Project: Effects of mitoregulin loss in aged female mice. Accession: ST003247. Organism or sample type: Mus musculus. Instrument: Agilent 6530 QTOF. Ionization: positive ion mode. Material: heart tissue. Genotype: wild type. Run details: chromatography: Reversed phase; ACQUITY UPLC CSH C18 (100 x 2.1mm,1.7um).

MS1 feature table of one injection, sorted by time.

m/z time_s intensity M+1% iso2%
666.484 506 2.2e3 - -
432.248 506 1.9e3 - -
860.615 507 1.8e4 51 -
884.615 507 1.6e4 55 18
804.603 507 4.8e3 56 -
724.525 507 2.8e3 52 -
876.594 507 2.2e3 - -
900.588 507 2.0e3 62 -
888.648 508 1.3e4 57 22
689.513 508 7.4e3 57 -
1546.125 508 3.3e3 93 64
732.579 508 2.3e3 52 -
842.629 508 2.0e3 - -
1574.145 508 1.8e3 - -
775.566 509 8.5e3 - -
1504.113 509 2.9e3 97 51
1553.179 509 2.8e3 103 78
738.575 509 2.2e3 - -
853.674 509 2.1e3 - -
1614.180 509 1.9e3 103 91
1576.171 509 1.7e3 - -
1007.639 510 4.0e3 79 60
1530.138 510 3.4e3 83 -
1533.174 510 3.3e3 100 80
1448.139 510 2.9e3 102 50
1511.185 511 5.9e3 98 59
805.594 511 2.1e3 - -
783.603 511 1.6e4 - -
1537.195 511 6.1e3 87 53
1518.263 511 5.3e3 107 59
1514.158 511 3.8e3 91 -
1559.182 511 3.3e3 91 -
1536.167 511 2.7e3 - -
1532.180 511 2.0e3 - -
1521.233 512 9.5e3 87 48
1540.189 512 5.8e3 92 54
569.334 512 3.3e3 51 29
783.107 512 2.2e3 58 -
746.452 513 7.2e3 67 42
1524.201 513 5.6e3 86 44
303.180 513 4.4e3 31 -
767.381 513 3.4e3 62 47
427.254 513 3.0e3 45 -
1562.172 513 2.7e3 108 85
1546.186 513 2.3e3 - -
752.180 513 1.9e3 - -
751.408 513 1.1e4 63 36
704.557 513 3.6e3 - -
1566.185 514 3.4e3 102 -
1596.190 514 1.9e3 - -
1584.180 514 1.7e3 - -
1547.237 515 1.0e4 100 50
796.110 515 2.9e3 53 -
914.658 515 1.9e3 64 -
850.631 515 2.2e4 52 18
1550.210 515 1.5e4 89 49
1572.195 515 4.1e3 - -
798.096 515 2.7e3 - -
691.491 515 2.0e3 - -
1189.910 515 1.6e3 142 -
875.716 517 3.5e3 59 -
1588.186 517 2.3e3 89 -
803.115 517 1.9e3 - -
908.578 517 1.9e3 - -
1598.205 518 1.0e4 121 -
371.283 518 9.2e3 49 -
811.103 518 7.9e3 - -
889.733 518 4.5e3 64 -
372.282 518 3.9e3 44 -
1622.219 518 3.1e3 80 75
1568.189 518 2.8e3 146 -
1565.172 518 2.0e3 - -
1598.711 518 1.8e3 98 57
1621.235 518 1.8e3 - -
799.613 518 1.0e4 89 -
755.578 518 8.2e3 33 -
1573.247 518 7.7e3 100 53
827.585 518 7.0e3 - -
1205.404 518 3.7e3 41 -
1193.413 518 2.5e3 140 -
684.202 518 2.2e3 - -
1203.918 518 1.9e3 175 -
1591.195 518 1.9e3 81 -
1516.165 519 6.0e3 97 55
1580.210 519 4.5e3 55 61
916.471 519 3.3e3 - -
1595.215 519 2.9e3 100 80
1538.150 519 2.6e3 101 -
801.110 519 2.4e3 38 -
1202.912 519 1.9e3 98 -
572.402 519 1.9e3 111 -
822.122 519 1.8e3 - -
1196.417 519 1.7e3 102 -
1013.713 520 3.1e3 63 38
809.119 520 2.7e3 66 -
858.095 520 2.2e3 73 -
1606.195 520 1.8e3 83 -
833.647 520 1.4e4 - -
826.581 520 1.3e4 - -
986.546 520 2.5e3 76 52
803.613 520 1.9e3 - -
798.610 521 6.0e3 - -
917.474 521 2.1e3 - -
820.589 522 2.4e4 52 -
1007.604 522 8.2e3 65 52
634.540 522 7.9e3 45 12
878.587 522 6.4e3 57 22
673.491 522 4.6e3 80 -
818.590 522 4.3e3 59 -
895.576 522 4.0e3 57 -
842.575 522 3.1e3 48 -
767.576 522 2.4e3 - -
584.526 522 2.0e3 - -
828.567 523 4.6e3 - -
868.563 523 2.4e3 65 65
823.621 523 6.5e3 - -
639.496 523 3.1e3 54 -
866.648 523 3.0e3 - -
960.494 523 2.8e3 54 24
792.582 524 1.0e4 - -
860.614 524 4.8e3 59 -
1453.116 524 2.6e3 92 46
1204.776 524 2.0e3 - -
660.556 525 1.8e4 43 12
824.109 525 2.1e3 43 -
886.626 525 2.0e3 59 -
665.510 525 1.4e4 42 13
224.128 525 8.1e3 - -
904.602 525 2.1e3 70 36
121.051 525 1.8e3 - -
852.592 526 3.6e3 54 -
804.590 526 2.9e3 - -
856.586 527 5.7e3 - -
742.548 527 2.4e3 - -
1376.138 527 1.6e3 103 -
720.557 528 9.7e3 45 15
548.540 528 4.8e3 44 14
731.583 528 4.2e3 - -
1231.049 528 2.3e3 100 44
566.551 528 2.4e4 39 10
686.572 528 1.5e4 48 15
707.503 528 6.3e3 - -
854.663 528 5.5e3 67 -
667.670 528 4.9e3 53 -
708.509 528 4.7e3 51 -
809.596 528 4.4e3 - -
1154.072 528 3.9e3 81 40
801.574 528 2.2e3 - -
701.411 528 1.7e3 51 -
691.529 529 1.7e4 48 14
653.655 529 7.9e3 53 15
685.436 529 4.2e3 - -
604.506 529 3.7e3 53 20
1257.068 529 2.5e3 116 55
783.614 530 3.8e3 - -
776.591 530 3.6e3 - -
872.651 530 3.6e3 62 -
705.567 530 1.8e3 - -
761.646 530 1.3e4 - -
840.644 530 1.3e4 51 20
846.636 530 8.1e3 57 -
778.605 531 1.6e4 66 -
1181.039 531 6.5e3 83 37
432.244 531 1.9e3 35 -
1179.796 531 1.8e3 88 45
756.630 532 4.3e3 54 -
686.443 532 2.2e3 - -
852.621 532 1.9e3 - -
631.471 533 1.8e4 41 17
768.557 533 8.0e3 47 19
1209.011 533 6.2e3 39 -
758.574 533 3.2e3 - -
717.563 533 1.1e4 47 15
712.606 534 3.1e3 48 -
733.543 534 1.7e3 - -
1207.061 535 5.3e3 - -
124.087 535 1.7e3 - -
1236.042 535 2.6e3 28 -
877.654 535 1.8e3 - -
592.567 536 2.2e4 43 12
614.549 536 2.0e4 - -
679.672 536 7.0e3 58 19
812.618 536 4.8e3 - -
574.554 536 4.5e3 44 -
630.522 536 2.7e3 - -
783.590 536 2.4e3 - -
168.120 536 1.8e3 - -
512.871 537 1.5e4 64 -
1024.731 537 1.4e4 69 55
1233.067 537 1.1e4 - -
813.674 537 5.2e3 - -
693.684 537 4.4e3 49 16
664.586 537 3.0e3 - -
853.665 537 2.7e3 - -
818.596 537 1.8e3 - -
874.668 538 1.5e4 56 25
1260.032 538 1.2e4 87 36
831.692 538 1.1e4 52 -
706.635 538 2.5e3 55 -
866.649 538 1.9e3 - -
1414.155 538 1.8e3 93 -
828.644 538 8.2e3 56 43
805.671 538 4.6e3 - -
777.618 538 3.6e3 - -
898.715 538 3.3e3 64 -
848.650 539 1.8e4 61 23
833.608 539 8.9e3 - -
776.625 539 8.4e3 - -
870.636 539 3.1e3 62 -
896.648 539 2.8e3 57 -
798.614 539 2.4e3 - -
661.556 539 1.9e3 - -
666.795 539 1.9e3 132 -
667.482 539 1.6e3 - -
844.643 540 4.1e3 59 -
772.597 540 6.5e3 - -
665.511 540 5.6e3 - -
239.223 540 2.2e3 - -
914.726 541 1.7e3 - -
815.081 542 2.3e3 61 -
151.096 542 5.1e3 - -
824.629 543 6.0e3 - -
718.574 543 2.0e3 - -
772.614 544 8.2e3 - -
667.532 544 3.2e3 - -
852.596 545 2.5e3 - -
813.657 545 2.2e3 - -
338.341 545 1.8e3 - -
113.107 545 1.7e3 - -
906.703 545 1.7e3 - -
830.605 545 1.5e4 53 -
760.593 545 6.6e3 43 -
686.572 545 3.3e3 60 -
891.693 545 3.2e3 61 -
905.712 545 3.0e3 - -
1630.156 545 1.8e3 84 49
605.585 546 1.7e4 42 10
821.650 546 1.6e4 68 24
1608.173 546 2.4e3 103 60
356.351 546 2.0e3 - -
842.554 546 1.9e3 57 -
610.541 547 2.2e4 37 -
750.560 547 1.8e4 - -
780.593 547 1.3e4 52 -
591.397 547 6.1e3 44 11
1198.087 547 4.8e3 71 31
1175.096 547 2.7e3 80 35
783.582 547 2.5e3 - -
604.547 547 2.0e3 - -
432.248 547 1.7e3 - -
638.656 547 1.2e4 48 13
610.616 547 1.1e4 39 12
626.515 547 8.7e3 38 19
770.603 547 5.5e3 51 -
1152.106 547 5.1e3 71 32
603.523 547 4.5e3 - -
664.671 547 4.4e3 47 -
866.661 547 3.9e3 66 -
1130.124 547 3.4e3 89 35
680.698 547 2.1e3 - -
590.552 547 2.0e3 43 -
682.478 547 1.7e3 - -
680.476 548 1.2e4 - -
662.571 549 4.5e3 56 -
624.636 549 1.9e3 - -
679.431 550 1.1e4 - -
667.527 550 7.7e3 49 15
683.500 550 3.6e3 56 -
717.390 551 1.7e3 46 -
644.561 552 1.8e3 - -
665.486 552 2.5e3 40 -
649.517 553 3.6e3 51 16
654.461 554 8.8e3 88 -
824.651 554 8.2e3 - -
222.112 554 3.8e3 - -
239.224 554 3.3e3 19 32
1307.907 554 2.6e3 73 72
436.643 554 1.8e3 93 -
602.549 555 5.8e3 42 -
850.665 555 5.2e3 - -
704.560 555 3.8e3 46 -
119.125 555 5.2e3 9 -
261.131 555 4.9e3 16 -
580.565 555 2.6e3 52 -
761.573 555 2.2e3 - -
356.349 555 1.8e3 - -
317.144 556 6.7e3 - -
225.208 556 4.6e3 - -
303.130 556 3.9e3 - -
331.160 556 3.6e3 19 -
211.193 556 2.1e3 - -
217.104 557 4.6e3 - -
634.574 557 3.0e3 51 -
707.502 558 2.1e4 52 23
591.397 558 9.3e3 42 12
717.544 558 3.4e3 - -
733.525 558 1.9e3 - -
714.600 558 1.9e3 44 -
713.591 558 1.8e3 - -
916.678 559 3.5e3 76 31
730.575 560 8.1e3 52 -
890.662 560 7.2e3 54 -
1177.782 560 2.3e3 78 36
712.591 560 2.3e3 - -
920.643 560 2.0e3 58 -
829.611 560 1.9e3 - -
851.644 560 1.1e4 47 23
903.653 560 5.0e3 64 22
1504.201 560 3.4e3 108 57
1478.188 561 2.1e3 110 71
848.645 561 1.8e3 - -
1648.326 562 2.3e3 111 63
1228.991 562 2.2e3 145 -
800.655 563 2.1e4 54 -
826.648 563 9.7e3 52 -
1600.336 563 9.4e3 94 54
822.655 563 7.7e3 87 -
1622.316 563 6.0e3 106 66
1626.339 563 3.7e3 98 58
1215.986 563 3.7e3 125 -
761.592 563 2.5e3 - -
606.582 563 2.4e3 37 -
475.414 563 2.1e3 - -
792.631 564 9.6e3 - -
819.688 564 8.6e3 47 16
1574.325 564 7.7e3 93 51
1603.322 564 3.8e3 69 44
825.627 565 1.3e4 - -
1596.303 565 5.4e3 113 67
531.478 565 1.8e3 - -
908.629 565 1.7e3 - -
793.671 565 9.1e3 50 16
810.152 565 7.8e3 - -
824.154 565 2.6e3 - -
1202.979 565 2.5e3 129 -
802.165 565 2.0e3 - -
812.631 566 7.7e3 - -
877.640 566 6.7e3 59 25
732.590 566 2.9e3 53 -
907.625 567 2.7e3 - -
854.614 567 2.0e3 79 -
240.153 567 1.9e3 - -
959.551 567 1.7e3 72 -
867.616 567 1.7e3 63 71
758.221 567 3.1e3 - -
759.222 567 2.5e3 73 41
894.630 567 2.4e3 64 -
830.581 567 2.4e3 - -
861.660 567 1.9e3 - -
906.621 567 1.6e3 - -
838.632 568 1.5e4 57 20
1378.151 568 2.9e3 95 44
1076.674 568 2.6e3 83 36
842.663 569 7.4e3 55 -
796.051 569 3.3e3 108 -
857.591 569 1.9e3 - -
864.643 569 1.7e3 53 -
782.596 570 7.6e3 45 25
586.540 570 3.9e3 44 -
607.468 570 2.7e3 - -
1159.999 570 2.1e3 77 -
1404.169 570 2.1e3 78 41
591.496 570 8.5e3 42 8
508.509 570 3.1e3 40 -
892.673 570 2.4e3 - -
797.564 570 1.8e3 - -
756.591 571 9.8e3 49 -
415.212 571 4.5e3 - -
1186.016 571 4.5e3 94 37
1198.706 571 3.4e3 92 66
1147.619 571 3.2e3 - -
778.578 571 2.8e3 - -
1148.606 571 2.1e3 70 42
833.603 571 2.0e3 - -
1226.736 572 1.5e4 94 64
633.486 572 9.4e3 46 20
1212.031 572 7.1e3 86 46
1262.047 573 8.8e3 81 -
866.663 573 2.4e3 67 -
612.557 574 2.4e4 42 10
385.297 574 1.1e4 42 -
1312.061 574 5.7e3 92 46
690.601 574 5.1e3 43 -
732.645 574 3.4e3 - -
744.647 574 3.1e3 64 -
837.652 574 1.7e3 - -
746.658 574 1.6e3 - -
386.299 575 5.1e3 40 -
693.547 576 1.0e4 53 15
688.589 576 7.5e3 54 -
670.536 576 2.8e3 - -
709.519 577 3.0e3 52 36
1239.051 577 2.6e3 - -
1288.066 577 3.9e3 91 48
748.587 577 3.1e3 45 -
645.538 578 3.8e3 28 -
1264.065 579 3.9e3 88 36
719.571 579 2.7e3 - -
759.612 579 2.0e3 - -
758.599 579 3.1e3 - -
